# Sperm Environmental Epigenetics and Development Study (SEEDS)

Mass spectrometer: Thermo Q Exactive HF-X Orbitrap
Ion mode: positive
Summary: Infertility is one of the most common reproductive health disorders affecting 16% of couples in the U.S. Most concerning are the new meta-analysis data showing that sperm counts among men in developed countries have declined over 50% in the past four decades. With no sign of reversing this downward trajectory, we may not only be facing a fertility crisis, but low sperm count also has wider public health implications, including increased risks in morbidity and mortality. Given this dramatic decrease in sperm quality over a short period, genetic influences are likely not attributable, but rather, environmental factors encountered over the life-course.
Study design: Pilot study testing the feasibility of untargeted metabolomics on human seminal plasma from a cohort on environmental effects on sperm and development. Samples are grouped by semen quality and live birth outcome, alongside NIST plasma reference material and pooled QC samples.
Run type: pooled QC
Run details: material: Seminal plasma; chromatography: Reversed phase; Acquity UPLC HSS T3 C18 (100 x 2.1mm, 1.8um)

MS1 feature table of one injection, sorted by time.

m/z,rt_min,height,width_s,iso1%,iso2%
384.2203,13.93,1.9e6,9,-,-
119.0857,13.96,1.5e6,6,-,-
335.2192,13.96,1.3e6,8,-,-
293.1270,13.99,8.9e5,8,-,-
301.1410,14.01,9.0e6,6,-,-
149.0233,14.01,6.3e6,6,-,-
163.0391,14.01,3.9e6,6,-,-
181.0496,14.01,3.4e6,6,-,-
281.1723,14.01,2.1e6,8,-,-
413.2663,14.09,7.4e6,5,-,-
391.2843,14.09,5.1e6,6,-,-
122.9750,14.15,1.1e7,17,-,-
337.2347,14.15,4.1e6,6,-,-
365.1358,14.17,1.2e7,6,-,-
163.0754,14.17,4.6e6,6,-,-
243.1355,14.17,3.4e6,5,-,-
161.0962,14.17,2.3e6,6,-,-
249.1829,14.17,1.3e6,16,-,-
138.9835,14.17,1.2e6,128,-,-
221.1535,14.17,1.0e6,13,-,-
255.1929,14.20,3.8e6,5,-,-
344.3158,14.20,1.1e6,5,-,-
134.1176,14.25,2.3e7,9,-,-
168.9804,14.25,2.2e7,27,-,-
151.0053,14.25,2.2e7,9,-,-
118.9791,14.25,1.8e7,9,-,-
339.2505,14.25,1.4e7,5,-,-
132.9584,14.25,1.1e7,33,-,-
173.0289,14.25,1.0e7,129,-,-
129.0304,14.25,9.8e6,36,-,-
133.0347,14.25,7.7e6,219,13,-
337.2347,14.25,5.5e6,6,15,-
141.0503,14.25,4.7e6,226,-,-
131.9615,14.25,3.7e6,214,-,-
150.0085,14.25,1.0e6,199,-,-
313.1433,14.33,2.6e7,8,-,-
342.3366,14.33,6.2e6,6,21,-
291.1928,14.33,1.6e6,6,-,-
291.2293,14.35,3.0e6,5,-,-
165.0609,14.35,2.3e6,217,-,-
163.0390,14.38,2.2e7,9,10,-
281.1721,14.38,1.1e6,8,-,-
181.0496,14.41,2.1e7,9,9,-
279.1590,14.41,1.7e7,5,17,-
205.0860,14.41,2.0e6,8,-,-
195.0649,14.41,8.6e5,13,-,-
339.1929,14.46,4.3e6,8,-,-
219.1744,14.51,6.0e6,6,-,-
134.1176,14.54,2.2e7,6,-,-
339.2505,14.54,1.7e7,6,-,-
293.2085,14.54,5.6e6,6,18,-
281.2475,14.54,2.5e6,10,-,-
285.2424,14.54,1.4e6,6,-,-
273.1838,14.54,1.2e6,5,-,-
289.1773,14.57,2.1e6,6,-,-
232.1070,14.57,1.5e6,5,-,-
372.3472,14.62,3.3e6,6,22,-
413.2663,14.65,1.4e7,6,-,-
118.9791,14.67,1.7e7,8,-,-
129.0304,14.67,1.1e7,19,-,-
154.9558,14.67,5.3e6,194,-,-
269.2086,14.67,2.6e6,6,-,-
217.0158,14.67,1.4e6,216,-,-
168.9804,14.70,2.4e7,32,-,-
163.9876,14.70,1.6e7,137,-,-
132.9584,14.70,1.1e7,96,-,-
295.2242,14.70,4.5e6,5,-,-
255.2318,14.70,1.6e6,8,-,-
123.0993,14.70,8.6e5,115,-,-
185.9851,14.70,8.6e5,145,-,-
139.0762,14.70,8.0e5,28,-,-
411.0939,14.78,3.5e6,5,18,-
269.2086,14.78,3.3e6,5,-,-
83.0604,14.81,1.1e7,145,-,-
279.2319,14.81,2.2e6,6,-,-
319.2243,14.81,2.0e6,6,-,-
317.2087,14.83,1.3e7,6,-,-
73.0648,14.83,1.1e7,320,-,-
315.1930,14.83,3.3e6,5,-,-
153.9589,14.86,1.8e6,185,-,-
313.2348,14.86,1.8e6,6,-,-
139.0751,14.86,1.1e6,8,-,-
122.9750,14.88,1.2e7,47,-,-
370.3680,14.88,4.8e6,6,19,-
344.3160,14.88,2.0e6,6,-,-
295.1880,14.88,1.9e6,5,-,-
168.9804,14.91,2.4e7,6,-,-
87.0805,14.91,2.1e7,33,-,-
343.2244,14.91,5.6e6,5,-,-
227.1274,14.91,3.5e6,6,-,-
121.0649,14.91,2.6e6,15,-,-
156.9529,14.91,1.7e6,194,-,-
439.2222,14.99,2.1e6,12,21,-
417.2402,14.99,1.8e6,11,-,-
196.0139,15.01,1.1e6,217,-,-
186.9820,15.01,8.8e5,182,-,-
395.2768,15.04,1.1e7,9,-,-
91.0543,15.06,5.0e6,6,-,-
135.1169,15.06,5.0e6,10,-,-
105.0700,15.06,4.5e6,6,-,-
